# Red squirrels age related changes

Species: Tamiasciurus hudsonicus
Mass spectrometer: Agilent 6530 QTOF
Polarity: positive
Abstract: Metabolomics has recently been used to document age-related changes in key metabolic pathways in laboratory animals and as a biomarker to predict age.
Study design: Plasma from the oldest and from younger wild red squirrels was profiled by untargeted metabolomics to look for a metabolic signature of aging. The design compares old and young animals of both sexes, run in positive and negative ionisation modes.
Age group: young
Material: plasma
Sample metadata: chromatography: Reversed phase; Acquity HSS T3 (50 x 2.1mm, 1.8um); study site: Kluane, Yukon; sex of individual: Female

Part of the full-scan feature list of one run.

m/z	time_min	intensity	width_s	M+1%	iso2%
842.599	25.87	2.5e3	13	57	-
895.707	25.87	2.5e3	3	-	-
821.620	25.88	5.0e3	7	-	-
862.604	25.88	3.0e3	10	-	-
806.579	25.89	2.6e3	7	-	-
760.616	25.90	7.4e3	6	-	-
685.556	25.90	7.2e3	10	49	22
831.691	25.90	3.7e3	5	-	-
406.299	25.90	3.4e3	9	-	-
825.611	25.90	2.6e3	8	-	-
799.645	25.91	5.7e3	7	-	-
827.647	25.91	5.6e3	10	-	-
913.694	25.91	3.8e3	38	-	-
853.699	25.91	3.2e3	10	-	-
645.308	25.91	2.8e3	6	-	-
535.380	25.91	2.5e3	5	42	-
851.702	25.92	2.7e3	36	-	-
826.631	25.93	8.8e3	11	-	-
778.576	25.93	4.9e3	8	-	-
849.638	25.93	4.2e3	8	56	-
932.779	25.93	2.8e3	9	-	-
818.623	25.94	6.8e3	7	-	-
797.629	25.94	6.2e3	6	-	-
832.610	25.94	3.9e3	3	-	-
848.626	25.96	7.8e3	11	-	-
735.588	25.96	3.5e3	6	57	22
775.657	25.97	2.5e3	3	-	-
776.571	25.98	5.4e3	5	-	-
955.557	25.98	3.5e3	13	-	-
888.572	25.98	2.3e3	4	-	-
813.627	25.99	2.7e3	3	-	-
898.580	25.99	2.5e3	18	-	-
908.533	25.99	2.5e3	18	-	-
906.546	25.99	2.4e3	12	-	-
834.100	25.99	2.4e3	4	43	-
916.557	25.99	2.3e3	17	73	-
426.793	26.00	1.5e4	13	54	-
619.294	26.00	1.2e4	8	38	-
904.595	26.00	3.7e3	7	-	-
141.959	26.01	1.4e4	68	-	-
427.293	26.01	7.8e3	8	-	-
956.551	26.01	2.8e3	9	52	41
894.574	26.01	7.1e3	14	57	48
214.988	26.01	3.3e3	66	-	-
905.745	26.01	2.3e3	4	-	-
860.614	26.02	1.4e4	6	51	21
182.970	26.02	6.6e3	66	-	-
832.600	26.02	2.5e3	4	-	-
144.969	26.02	2.4e3	16	-	-
956.559	26.02	2.3e3	13	-	-
918.555	26.03	2.3e3	15	-	-
914.698	26.04	2.6e3	12	-	-
776.610	26.06	4.6e3	3	-	-
930.774	26.06	6.0e3	36	87	-
821.633	26.07	9.1e3	11	-	-
113.975	26.07	3.8e3	76	-	-
699.533	26.08	9.1e3	24	-	-
809.602	26.08	3.6e3	8	-	-
673.586	26.08	2.9e3	19	-	-
804.619	26.08	2.6e3	11	-	-
787.626	26.09	5.8e3	5	-	-
665.515	26.09	5.0e3	6	42	-
742.573	26.09	2.4e3	6	49	-
820.620	26.10	1.1e4	12	-	-
803.635	26.10	5.2e3	7	-	-
822.640	26.11	7.1e3	15	49	-
647.327	26.11	5.1e3	8	54	-
895.728	26.11	3.7e3	32	-	-
825.622	26.11	3.3e3	8	-	-
844.625	26.11	2.7e3	7	76	-
139.982	26.13	2.7e3	44	-	-
806.644	26.14	7.5e3	6	58	-
700.537	26.14	5.1e3	24	-	-
780.587	26.15	6.8e3	15	-	-
905.732	26.15	2.3e3	5	-	-
155.003	26.16	3.8e3	66	-	-
848.647	26.16	2.8e3	10	-	-
893.722	26.16	1.1e4	20	66	-
725.623	26.16	2.3e3	24	-	-
727.565	26.17	4.0e3	19	-	-
761.605	26.18	4.5e3	6	59	-
864.654	26.18	4.1e3	10	-	-
865.675	26.18	2.6e3	4	-	-
617.567	26.19	1.0e4	6	23	-
938.751	26.19	8.9e3	39	46	-
576.573	26.19	7.5e3	5	57	-
778.576	26.19	6.7e3	11	54	-
594.583	26.20	1.2e4	5	46	14
603.535	26.20	4.2e3	59	-	-
899.732	26.20	2.4e3	7	-	-
619.531	26.21	3.3e3	6	49	-
147.954	26.21	3.0e3	62	-	-
777.598	26.21	2.5e3	8	-	-
92.967	26.21	2.3e3	66	-	-
636.557	26.21	1.1e4	6	48	14
601.520	26.21	9.6e3	6	42	-
811.620	26.21	5.3e3	18	72	-
664.591	26.21	4.3e3	6	50	-
329.243	26.21	2.4e3	6	43	-
932.772	26.22	3.7e3	14	-	-
728.567	26.22	3.3e3	16	47	-
547.387	26.22	2.5e3	6	-	-
770.602	26.23	6.9e3	8	55	-
768.587	26.23	3.7e3	7	61	-
795.608	26.23	2.6e3	13	-	-
311.222	26.23	2.5e3	17	-	-
772.621	26.24	1.2e4	10	51	21
863.651	26.24	2.5e3	5	-	-
140.995	26.25	1.4e4	67	-	-
706.577	26.25	4.6e3	6	-	-
862.631	26.25	3.9e3	12	-	-
750.626	26.25	3.3e3	9	-	-
293.211	26.25	2.4e3	22	-	-
800.667	26.26	7.8e3	7	-	-
142.990	26.26	5.6e3	66	-	-
98.962	26.26	3.6e3	66	-	-
824.626	26.26	9.7e3	6	57	26
781.590	26.26	3.8e3	15	-	-
863.647	26.26	2.8e3	7	-	-
653.480	26.27	1.0e4	6	44	17
384.764	26.27	2.6e3	5	44	-
752.561	26.28	7.2e3	7	56	-
832.659	26.28	6.0e3	6	55	-
933.752	26.28	4.0e3	47	58	-
809.606	26.28	3.3e3	12	-	-
840.650	26.29	9.8e3	13	55	23
813.676	26.29	4.9e3	10	-	-
122.977	26.29	2.8e3	196	-	-
420.794	26.29	2.4e3	8	47	-
173.961	26.30	7.9e3	67	-	-
787.629	26.30	7.8e3	9	-	-
724.625	26.30	3.9e3	24	-	-
885.552	26.30	3.3e3	66	-	-
188.979	26.30	2.8e3	67	-	-
837.667	26.30	2.7e3	10	-	-
159.982	26.31	7.0e3	66	-	-
138.972	26.31	4.3e3	66	-	-
932.745	26.31	3.9e3	14	-	-
853.721	26.31	3.5e3	30	-	-
744.591	26.32	5.2e3	6	52	28
915.751	26.32	2.8e3	20	-	-
922.778	26.33	4.3e3	29	-	-
158.999	26.33	2.9e3	66	-	-
931.737	26.34	5.7e3	14	-	-
167.067	26.34	2.8e3	65	-	-
158.012	26.34	2.6e3	65	-	-
819.692	26.34	2.4e3	7	-	-
883.748	26.35	5.3e3	16	-	-
176.953	26.35	5.2e3	64	-	-
637.486	26.36	1.4e4	5	43	16
929.754	26.36	7.2e3	52	-	-
825.669	26.36	4.5e3	5	-	-
615.503	26.36	3.1e3	6	-	-
827.709	26.36	6.7e3	46	-	-
673.585	26.36	3.9e3	22	44	-
689.574	26.36	3.5e3	11	-	-
205.988	26.36	3.4e3	66	-	-
690.612	26.36	3.3e3	19	-	-
889.698	26.37	2.8e3	20	-	-
900.771	26.37	2.8e3	11	-	-
913.721	26.37	2.3e3	5	-	-
133.931	26.38	4.7e3	75	-	-
910.547	26.38	3.4e3	39	-	-
923.774	26.38	3.4e3	14	-	-
873.770	26.38	2.5e3	24	-	-
905.762	26.39	3.4e3	12	-	-
305.020	26.39	2.9e3	54	-	-
672.578	26.40	9.3e3	28	-	-
828.707	26.40	4.2e3	14	-	-
627.536	26.40	3.9e3	65	-	-
74.097	26.40	3.4e3	23	-	-
865.728	26.40	3.3e3	7	75	-
899.737	26.40	3.3e3	20	-	-
290.927	26.40	2.7e3	49	-	-
884.742	26.40	2.5e3	9	-	-
928.748	26.41	1.3e4	38	-	-
909.753	26.41	5.8e3	22	-	-
876.777	26.41	3.9e3	14	-	-
926.802	26.41	3.2e3	39	-	-
174.958	26.42	8.2e3	64	-	-
898.777	26.42	5.7e3	30	-	-
475.316	26.42	2.6e3	52	-	-
182.972	26.43	6.8e3	5	-	-
101.965	26.43	6.1e3	67	-	-
917.718	26.43	5.6e3	37	62	-
939.754	26.43	2.7e3	17	50	-
144.972	26.43	2.6e3	23	-	-
169.984	26.44	7.0e3	66	-	-
909.550	26.45	5.4e3	45	60	-
97.968	26.45	2.6e3	67	-	-
407.298	26.46	2.3e3	7	-	-
188.977	26.47	2.6e3	6	-	-
824.652	26.48	7.3e3	9	82	-
605.316	26.48	5.8e3	7	44	-
862.633	26.48	3.9e3	10	68	-
867.612	26.48	3.0e3	4	-	-
413.311	26.49	1.0e4	7	55	-
406.797	26.49	4.1e3	8	-	-
868.603	26.49	2.3e3	6	-	-
846.637	26.50	5.0e3	7	58	30
862.625	26.50	3.8e3	8	-	-
882.590	26.51	6.3e3	8	68	-
385.771	26.51	4.1e3	6	63	-
812.635	26.51	3.6e3	5	-	-
866.697	26.51	2.4e3	4	-	-
385.774	26.51	4.2e3	8	61	-
139.983	26.51	2.8e3	26	-	-
805.602	26.51	2.6e3	9	-	-
782.604	26.52	9.1e3	7	54	34
804.588	26.52	4.2e3	7	61	-
591.502	26.52	2.8e3	7	-	-
170.985	26.52	2.4e3	50	-	-
931.736	26.54	3.3e3	7	-	-
909.747	26.56	5.5e3	6	-	-
911.770	26.56	3.4e3	23	-	-
931.750	26.56	3.3e3	4	71	-
185.106	26.56	2.6e3	8	-	-
497.281	26.56	2.4e3	44	40	-
884.730	26.56	2.4e3	4	-	-
900.759	26.56	2.3e3	9	-	-
889.688	26.56	2.8e3	12	76	-
995.665	26.57	4.1e3	6	-	-
780.586	26.58	4.0e3	6	57	-
812.618	26.61	1.5e4	7	-	-
426.320	26.62	1.3e4	7	54	-
435.307	26.62	3.7e3	7	54	-
667.533	26.62	3.0e3	13	55	-
908.617	26.63	7.6e3	3	-	-
909.594	26.63	7.2e3	3	-	-
733.580	26.63	2.3e3	6	-	-
931.751	26.64	3.1e3	2	-	-
618.580	26.64	2.7e3	6	47	-
185.988	26.65	3.4e3	65	-	-
701.561	26.66	2.9e3	14	-	-
608.998	26.67	3.2e3	66	-	-
605.479	26.67	3.0e3	7	39	-
889.699	26.68	2.9e3	3	-	-
910.570	26.68	2.8e3	3	-	-
756.592	26.69	5.1e3	7	51	-
867.704	26.70	2.7e3	9	-	-
905.763	26.71	3.4e3	7	-	-
923.764	26.71	3.1e3	21	-	-
955.769	26.71	2.7e3	18	64	-
870.744	26.71	2.5e3	20	-	-
167.010	26.71	6.6e3	66	-	-
886.740	26.71	2.9e3	15	-	-
923.012	26.71	2.4e3	86	-	-
828.672	26.72	8.0e3	5	58	23
885.725	26.72	4.5e3	22	-	-
705.574	26.72	3.0e3	34	-	-
641.628	26.72	2.3e3	5	-	-
924.801	26.73	9.6e3	22	64	-
662.608	26.73	6.1e3	7	47	-
931.768	26.73	3.3e3	8	67	-
889.712	26.73	3.0e3	11	-	-
930.799	26.73	3.0e3	12	-	-
290.927	26.73	2.6e3	26	-	-
912.769	26.73	2.5e3	5	-	-
820.664	26.74	4.5e3	10	58	-
872.768	26.74	3.7e3	44	-	-
640.624	26.75	5.0e3	6	-	-
880.745	26.76	5.3e3	43	-	-
843.676	26.76	2.3e3	16	63	32
749.552	26.77	7.1e3	13	55	-
909.554	26.77	4.6e3	11	67	-
305.020	26.77	3.0e3	9	-	-
577.520	26.78	4.6e3	9	47	-
873.772	26.78	2.5e3	14	55	-
758.590	26.79	3.4e3	17	-	-
840.652	26.80	3.7e3	8	-	-
135.927	26.80	3.3e3	64	-	-
971.787	26.80	2.7e3	9	-	-
872.773	26.81	3.7e3	11	-	-
427.802	26.81	3.5e3	7	41	-
185.107	26.81	2.5e3	4	-	-
824.655	26.82	7.1e3	6	69	24
828.704	26.82	3.6e3	4	-	-
913.711	26.82	3.1e3	10	-	-
923.757	26.82	3.0e3	7	-	-
936.746	26.82	2.5e3	11	-	-
608.598	26.82	2.3e3	5	48	-
838.634	26.83	8.9e3	7	57	-
630.580	26.84	4.4e3	5	47	-
865.727	26.86	1.1e4	13	-	-
875.713	26.86	1.1e4	20	-	-
879.740	26.86	1.0e4	38	-	-
876.754	26.86	8.1e3	15	-	-
898.779	26.86	7.6e3	13	-	-
905.772	26.86	3.8e3	9	-	-
970.785	26.86	3.4e3	11	-	-
893.720	26.86	3.4e3	10	73	-
567.353	26.86	3.2e3	5	35	-
912.754	26.86	2.8e3	13	-	-
393.298	26.86	2.5e3	51	-	-
961.736	26.86	2.4e3	5	-	-
783.608	26.86	3.9e3	5	-	-
804.589	26.86	2.3e3	3	-	-
898.030	26.89	1.2e4	11	-	-
925.067	26.89	7.9e3	9	69	-
929.026	26.89	6.2e3	12	-	-
839.884	26.89	4.0e3	6	-	-
155.011	26.89	3.9e3	9	-	-
938.023	26.89	3.1e3	10	-	-
835.902	26.90	4.8e3	5	60	-
909.812	26.90	4.4e3	9	-	-
818.885	26.90	4.4e3	6	38	-
609.151	26.90	3.2e3	9	-	-
305.071	26.90	2.9e3	6	-	-
176.967	26.91	5.7e3	9	-	-
688.796	26.91	3.4e3	4	50	-
74.087	26.91	3.3e3	9	-	-
828.940	26.91	3.2e3	9	-	-
186.005	26.91	3.0e3	9	-	-
215.012	26.91	2.9e3	9	-	-
97.963	26.91	2.4e3	9	-	-
426.408	26.91	2.3e3	6	-	-
923.277	26.91	2.3e3	11	-	-
875.962	26.91	1.3e4	9	-	-
917.981	26.91	4.5e3	10	55	-
924.022	26.91	2.8e3	7	-	-
601.670	26.91	2.6e3	9	48	-
393.377	26.91	2.6e3	7	-	-
158.021	26.91	2.5e3	9	-	-
939.045	26.91	2.4e3	6	-	-
174.971	26.92	7.7e3	9	-	-
899.038	26.92	6.9e3	15	-	-
142.996	26.92	4.8e3	9	-	-
873.018	26.92	4.2e3	9	67	-
143.036	26.92	3.7e3	9	-	-
206.010	26.92	3.3e3	9	-	-
810.825	26.92	3.0e3	5	-	-
666.801	26.92	2.6e3	9	-	-
877.008	26.93	8.5e3	11	-	-
930.030	26.93	4.7e3	9	-	-
822.868	26.93	3.5e3	9	64	-
98.957	26.93	3.4e3	9	-	-
932.047	26.94	3.4e3	7	-	-
787.841	26.94	3.1e3	9	-	-
861.014	26.94	2.4e3	9	65	-
101.961	26.95	5.9e3	9	-	-
893.977	26.95	3.1e3	7	79	57
167.079	26.95	2.9e3	9	-	-
937.012	26.95	2.6e3	9	-	-
866.975	26.96	7.9e3	8	-	-
173.974	26.96	7.5e3	9	-	-
167.022	26.96	7.2e3	9	-	-
916.986	26.96	6.1e3	9	-	-
923.027	26.96	3.7e3	7	-	-
697.767	26.96	3.3e3	9	-	-
780.800	26.96	2.9e3	8	58	-
139.985	26.96	2.4e3	13	-	-
758.810	26.96	1.1e4	8	51	22
922.276	26.96	8.2e3	11	-	-
135.930	26.96	2.9e3	11	-	-
889.972	26.96	2.7e3	3	-	-
290.975	26.96	2.4e3	6	28	-
99.965	26.97	1.5e4	9	-	-
927.075	26.97	3.8e3	9	-	-
915.032	26.97	3.6e3	13	-	-
159.008	26.97	2.6e3	8	-	-
957.064	26.97	2.3e3	9	-	-
141.964	26.98	1.4e4	9	-	-
147.961	26.98	2.8e3	9	-	-
962.028	26.98	2.6e3	7	-	-
833.936	26.98	2.3e3	6	-	-
839.935	26.99	7.9e3	4	64	24
934.000	26.99	7.6e3	9	-	-
912.010	26.99	6.2e3	11	49	-
936.003	26.99	5.0e3	11	-	-
931.080	26.99	3.3e3	8	-	-
144.979	26.99	2.3e3	8	-	-
865.973	27.00	1.2e4	10	-	-
910.012	27.00	1.1e4	9	-	-
915.981	27.00	9.3e3	9	-	-
913.976	27.00	3.3e3	9	-	-
673.761	27.00	3.2e3	9	40	-
850.917	27.00	2.8e3	5	-	-
788.849	27.00	2.8e3	9	-	-
956.054	27.00	2.7e3	9	-	-
101.965	27.01	6.0e3	97	-	-
925.796	27.01	4.5e3	17	-	-
914.765	27.01	3.4e3	5	-	-
893.726	27.01	2.8e3	7	-	-
727.639	27.01	2.8e3	3	-	-
671.575	27.03	1.3e4	43	-	-
921.746	27.03	7.8e3	11	-	-
909.547	27.03	4.4e3	51	-	-
290.928	27.03	2.6e3	49	-	-
875.713	27.04	1.1e4	43	-	-
726.641	27.04	4.3e3	14	-	-
867.729	27.04	3.7e3	15	-	-
850.680	27.04	3.0e3	7	-	-
922.762	27.04	3.0e3	16	-	-
885.551	27.04	2.8e3	7	53	-
158.012	27.04	2.7e3	12	-	-
938.771	27.04	2.3e3	14	-	-
878.734	27.05	1.5e4	38	-	-
140.995	27.05	1.3e4	97	-	-
789.682	27.05	7.9e3	6	53	-
916.723	27.05	6.3e3	16	-	-
